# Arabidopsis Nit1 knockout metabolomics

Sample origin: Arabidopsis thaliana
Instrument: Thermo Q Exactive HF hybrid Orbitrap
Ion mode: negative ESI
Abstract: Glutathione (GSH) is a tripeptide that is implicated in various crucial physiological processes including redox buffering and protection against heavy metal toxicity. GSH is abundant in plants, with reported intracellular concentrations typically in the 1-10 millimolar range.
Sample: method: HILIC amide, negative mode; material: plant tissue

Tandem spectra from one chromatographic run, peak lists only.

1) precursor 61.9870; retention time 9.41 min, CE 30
mz,intensity
61.9870,100

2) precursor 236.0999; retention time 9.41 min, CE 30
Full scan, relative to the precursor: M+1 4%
mz,intensity
61.9870,100

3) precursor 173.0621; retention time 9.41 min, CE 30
mz,intensity
131.0815,100
156.0769,5

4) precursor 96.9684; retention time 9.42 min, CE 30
mz,intensity
78.9578,100
96.9684,16

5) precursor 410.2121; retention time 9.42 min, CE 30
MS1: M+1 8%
mz,intensity
61.9871,100
236.0998,6

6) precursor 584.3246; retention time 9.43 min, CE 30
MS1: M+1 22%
mz,intensity
61.9870,100
236.1001,44

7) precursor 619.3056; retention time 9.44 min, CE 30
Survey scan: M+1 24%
mz,intensity
96.9684,100
271.0816,38
78.9578,8

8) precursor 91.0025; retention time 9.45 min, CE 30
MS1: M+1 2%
mz,intensity
55.4645,100

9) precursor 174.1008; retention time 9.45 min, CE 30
mz,intensity
132.0854,100
131.0816,36
157.0809,6
114.0186,3

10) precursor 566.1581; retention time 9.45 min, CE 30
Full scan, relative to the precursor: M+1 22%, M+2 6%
mz,intensity
61.9871,100

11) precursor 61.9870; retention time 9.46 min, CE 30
mz,intensity
61.9870,100

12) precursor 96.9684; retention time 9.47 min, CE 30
mz,intensity
78.9578,100
96.9684,17

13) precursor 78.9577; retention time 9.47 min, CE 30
mz,intensity
78.9578,100

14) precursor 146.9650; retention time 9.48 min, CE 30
mz,intensity
61.9870,100
87.0075,37
85.0282,26
57.0332,4
129.0185,3

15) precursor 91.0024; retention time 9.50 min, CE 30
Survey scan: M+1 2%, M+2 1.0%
mz,intensity
52.5149,100

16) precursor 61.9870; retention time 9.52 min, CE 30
mz,intensity
61.9870,100

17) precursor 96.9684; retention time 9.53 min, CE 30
mz,intensity
78.9578,100
96.9684,16

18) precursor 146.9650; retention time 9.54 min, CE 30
mz,intensity
61.9870,100
87.0076,18
85.0282,12
129.0184,5

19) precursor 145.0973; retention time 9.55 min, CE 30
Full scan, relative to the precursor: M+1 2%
mz,intensity
145.0974,100
56.5966,3

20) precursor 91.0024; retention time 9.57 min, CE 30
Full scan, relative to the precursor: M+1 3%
mz,intensity
61.4702,100
79.4673,97
53.0244,91

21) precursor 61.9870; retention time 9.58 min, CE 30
mz,intensity
61.9870,100

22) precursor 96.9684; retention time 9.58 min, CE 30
mz,intensity
78.9578,100
96.9684,16

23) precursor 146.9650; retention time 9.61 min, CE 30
mz,intensity
61.9870,100
87.0075,27
85.0283,15
90.9325,5
71.0126,5
77.9366,4

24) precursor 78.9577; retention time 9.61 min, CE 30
mz,intensity
78.9578,100

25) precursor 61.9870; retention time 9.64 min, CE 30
mz,intensity
61.9870,100

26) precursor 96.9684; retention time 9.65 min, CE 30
mz,intensity
78.9578,100
96.9684,15

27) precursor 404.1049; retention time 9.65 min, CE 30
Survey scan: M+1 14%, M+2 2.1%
mz,intensity
61.9870,100

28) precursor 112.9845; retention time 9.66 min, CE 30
mz,intensity
78.1786,100
75.2657,85
100.3290,79

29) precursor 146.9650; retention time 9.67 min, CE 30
mz,intensity
61.9871,100
87.0075,20
85.0284,16
90.9324,4
57.0333,4

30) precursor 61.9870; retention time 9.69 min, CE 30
mz,intensity
61.9870,100
